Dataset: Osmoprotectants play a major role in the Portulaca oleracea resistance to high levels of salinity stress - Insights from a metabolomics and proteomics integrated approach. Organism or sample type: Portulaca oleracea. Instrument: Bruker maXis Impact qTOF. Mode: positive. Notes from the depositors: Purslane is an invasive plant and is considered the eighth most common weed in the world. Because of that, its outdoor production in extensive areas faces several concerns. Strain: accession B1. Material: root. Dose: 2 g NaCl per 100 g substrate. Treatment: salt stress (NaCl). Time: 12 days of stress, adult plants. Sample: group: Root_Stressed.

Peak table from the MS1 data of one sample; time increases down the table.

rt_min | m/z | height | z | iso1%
8.34 | 142.0 | 1.3e3 | - | -
8.35 | 668.3 | 1.6e3 | - | -
8.37 | 273.1 | 2.1e3 | - | -
8.37 | 553.2 | 1.6e3 | - | -
8.38 | 251.1 | 1.9e3 | - | -
8.38 | 268.1 | 2.4e3 | - | -
8.40 | 119.1 | 1.6e3 | - | -
8.43 | 105.0 | 1.2e3 | - | -
8.45 | 96.0 | 1.6e3 | - | -
8.45 | 142.0 | 1.3e3 | - | -
8.54 | 238.0 | 1.6e3 | - | -
8.57 | 203.0 | 1.1e3 | - | -
8.63 | 142.0 | 1.7e3 | - | -
8.65 | 98.5 | 1.2e3 | - | -
8.68 | 96.0 | 2.1e3 | - | -
8.68 | 97.0 | 1.2e3 | - | -
8.69 | 105.0 | 2.1e3 | - | -
8.73 | 142.0 | 1.2e3 | - | -
8.74 | 225.1 | 1.7e3 | - | -
8.74 | 96.0 | 1.9e3 | - | -
8.79 | 605.2 | 1.3e3 | - | -
8.81 | 142.0 | 1.4e3 | - | -
8.86 | 203.0 | 1.2e3 | - | -
8.87 | 119.1 | 2.1e3 | - | -
8.93 | 545.2 | 1.6e3 | - | -
8.96 | 119.1 | 2.1e3 | - | -
8.96 | 354.2 | 1.4e3 | - | -
8.97 | 142.0 | 1.8e3 | - | -
8.99 | 508.2 | 1.3e3 | - | -
8.99 | 391.1 | 1.9e3 | - | -
9.00 | 96.0 | 1.9e3 | - | -
9.01 | 291.1 | 2.0e3 | - | -
9.03 | 105.0 | 1.7e3 | - | -
9.03 | 225.1 | 1.4e3 | - | -
9.08 | 177.1 | 1.7e3 | - | -
9.08 | 352.1 | 1.6e3 | - | -
9.08 | 97.0 | 1.4e3 | - | -
9.15 | 96.5 | 1.9e3 | - | -
9.16 | 142.0 | 1.3e3 | - | -
9.17 | 203.0 | 1.2e3 | - | -
9.18 | 339.1 | 1.9e3 | - | -
9.20 | 96.0 | 2.0e3 | - | -
9.20 | 219.1 | 1.7e3 | - | -
9.22 | 323.1 | 2.0e3 | - | -
9.23 | 342.1 | 2.1e3 | - | -
9.23 | 258.0 | 1.7e3 | - | -
9.25 | 162.1 | 1.7e3 | - | -
9.25 | 212.1 | 1.5e3 | - | -
9.30 | 149.0 | 1.9e3 | - | -
9.30 | 96.0 | 1.6e3 | - | -
9.31 | 119.1 | 1.9e3 | - | -
9.32 | 480.2 | 1.6e3 | - | -
9.43 | 142.0 | 1.8e3 | - | -
9.45 | 501.2 | 1.8e3 | - | -
9.46 | 518.2 | 1.9e3 | - | -
9.47 | 97.0 | 1.5e3 | - | -
9.51 | 186.0 | 1.2e3 | - | -
9.51 | 142.0 | 1.8e3 | - | -
9.52 | 98.5 | 1.4e3 | - | -
9.53 | 96.0 | 2.2e3 | - | -
9.53 | 105.0 | 1.3e3 | - | -
9.54 | 225.1 | 1.4e3 | - | -
9.54 | 163.0 | 1.3e3 | - | -
9.55 | 149.0 | 1.7e3 | - | -
9.66 | 97.0 | 1.6e3 | - | -
9.69 | 142.0 | 2.2e3 | - | -
9.74 | 225.1 | 1.2e3 | - | -
9.76 | 186.0 | 1.2e3 | - | -
9.80 | 225.1 | 1.5e3 | - | -
9.82 | 203.0 | 1.4e3 | - | -
9.86 | 98.5 | 1.4e3 | - | -
9.91 | 119.1 | 1.5e3 | - | -
9.94 | 186.1 | 1.3e3 | - | -
9.95 | 105.0 | 1.2e3 | - | -
9.99 | 98.5 | 1.3e3 | - | -
9.99 | 119.1 | 1.5e3 | - | -
10.03 | 219.1 | 1.5e3 | - | -
10.04 | 203.0 | 1.6e3 | - | -
10.05 | 149.0 | 1.6e3 | - | -
10.07 | 225.1 | 1.1e3 | - | -
10.09 | 149.0 | 1.4e3 | - | -
10.18 | 149.0 | 1.4e3 | - | -
10.23 | 203.0 | 1.5e3 | - | -
10.25 | 225.1 | 1.6e3 | - | -
10.25 | 105.0 | 1.6e3 | - | -
10.27 | 96.5 | 1.5e3 | - | -
10.29 | 314.1 | 2.0e3 | - | -
10.30 | 88.0 | 1.3e3 | - | -
10.30 | 225.1 | 1.3e3 | - | -
10.31 | 186.0 | 1.3e3 | - | -
10.32 | 119.1 | 1.6e3 | - | -
10.37 | 203.0 | 1.8e3 | - | -
10.39 | 98.5 | 1.9e3 | - | -
10.39 | 149.0 | 1.8e3 | - | -
10.39 | 186.0 | 1.7e3 | - | -
10.40 | 105.0 | 1.5e3 | - | -
10.50 | 119.1 | 1.4e3 | - | -
10.51 | 225.1 | 1.5e3 | - | -
10.54 | 96.5 | 1.3e3 | - | -
10.55 | 108.5 | 1.5e3 | - | -
10.60 | 203.0 | 1.8e3 | - | -
10.62 | 105.0 | 1.5e3 | - | -
10.62 | 355.1 | 1.9e3 | - | -
10.65 | 357.1 | 1.6e3 | - | -
10.66 | 373.1 | 1.7e3 | - | -
10.67 | 149.0 | 1.6e3 | - | -
10.68 | 96.5 | 1.5e3 | - | -
10.70 | 225.1 | 1.6e3 | - | -
10.75 | 88.0 | 1.4e3 | - | -
10.77 | 149.0 | 1.6e3 | - | -
10.78 | 108.5 | 1.5e3 | - | -
10.78 | 96.5 | 1.3e3 | - | -
10.78 | 119.1 | 1.7e3 | - | -
10.85 | 203.0 | 1.5e3 | - | -
10.87 | 105.0 | 1.5e3 | - | -
10.89 | 88.0 | 1.7e3 | - | -
10.90 | 99.5 | 1.5e3 | - | -
10.99 | 96.5 | 1.3e3 | - | -
10.99 | 119.1 | 1.3e3 | - | -
11.06 | 160.0 | 1.5e3 | - | -
11.08 | 105.0 | 1.8e3 | - | -
11.16 | 114.0 | 1.4e3 | - | -
11.17 | 225.1 | 1.4e3 | - | -
11.19 | 119.1 | 1.6e3 | - | -
11.19 | 423.2 | 1.3e3 | - | -
11.21 | 99.5 | 1.6e3 | - | -
11.23 | 96.5 | 1.5e3 | - | -
11.23 | 149.0 | 1.7e3 | - | -
11.31 | 149.0 | 2.0e3 | - | -
11.32 | 96.5 | 1.5e3 | - | -
11.36 | 160.0 | 1.6e3 | - | -
11.39 | 119.1 | 1.6e3 | - | -
11.44 | 114.0 | 1.5e3 | - | -
11.44 | 160.0 | 1.4e3 | - | -
11.47 | 225.1 | 1.3e3 | - | -
11.48 | 88.0 | 1.9e3 | - | -
11.51 | 105.0 | 1.7e3 | - | -
11.54 | 225.1 | 1.3e3 | - | -
11.55 | 218.0 | 1.6e3 | - | -
11.58 | 119.1 | 1.4e3 | - | -
11.59 | 105.0 | 1.4e3 | - | -
11.60 | 244.2 | 1.4e3 | - | -
11.61 | 114.0 | 1.4e3 | - | -
11.62 | 149.0 | 1.7e3 | - | -
11.63 | 105.0 | 1.7e3 | - | -
11.67 | 119.1 | 1.4e3 | - | -
11.68 | 159.0 | 1.4e3 | - | -
11.71 | 96.5 | 1.8e3 | - | -
11.75 | 225.1 | 1.2e3 | - | -
11.82 | 119.1 | 1.6e3 | - | -
11.84 | 105.0 | 1.6e3 | - | -
11.86 | 96.5 | 1.7e3 | - | -
11.88 | 225.1 | 1.9e3 | - | -
11.89 | 98.0 | 1.6e3 | - | -
11.89 | 159.0 | 1.5e3 | - | -
11.92 | 105.0 | 1.8e3 | - | -
11.97 | 103.1 | 1.8e3 | - | -
12.01 | 186.0 | 2.4e3 | - | -
12.01 | 625.3 | 1.7e3 | - | -
12.03 | 96.5 | 1.9e3 | - | -
12.04 | 149.0 | 1.4e3 | - | -
12.05 | 98.0 | 1.6e3 | - | -
12.09 | 132.0 | 1.4e3 | - | -
12.12 | 119.1 | 1.5e3 | - | -
12.12 | 106.0 | 1.3e3 | - | -
12.19 | 105.0 | 1.9e3 | - | -
12.24 | 159.0 | 1.4e3 | - | -
12.25 | 119.1 | 1.5e3 | - | -
12.26 | 225.1 | 1.5e3 | - | -
12.26 | 102.1 | 1.3e3 | - | -
12.27 | 103.1 | 1.7e3 | - | -
12.28 | 203.0 | 2.4e3 | - | -
12.28 | 105.0 | 2.2e3 | - | -
12.35 | 119.1 | 1.6e3 | - | -
12.37 | 132.0 | 1.5e3 | - | -
12.37 | 89.0 | 1.6e3 | - | -
12.39 | 218.0 | 1.7e3 | - | -
12.39 | 103.1 | 1.4e3 | - | -
12.39 | 160.0 | 2.1e3 | - | -
12.40 | 106.0 | 1.6e3 | - | -
12.40 | 102.1 | 1.5e3 | - | -
12.46 | 149.0 | 2.4e3 | - | -
12.51 | 218.0 | 1.5e3 | - | -
12.51 | 103.1 | 1.4e3 | - | -
12.54 | 100.5 | 1.4e3 | - | -
12.54 | 201.0 | 1.6e3 | - | -
12.55 | 240.2 | 2.5e3 | - | -
12.55 | 89.0 | 1.5e3 | - | -
12.56 | 343.3 | 2.1e3 | - | -
12.58 | 119.1 | 1.4e3 | - | -
12.59 | 266.2 | 1.2e3 | - | -
12.61 | 225.1 | 1.2e3 | - | -
12.63 | 78.0 | 1.3e3 | - | -
12.64 | 159.0 | 1.5e3 | - | -
12.65 | 201.0 | 1.0e3 | - | -
12.66 | 114.0 | 2.2e3 | - | -
12.66 | 218.0 | 1.2e3 | - | -
12.66 | 96.5 | 2.2e3 | - | -
12.68 | 105.0 | 1.9e3 | - | -
12.68 | 103.1 | 1.8e3 | - | -
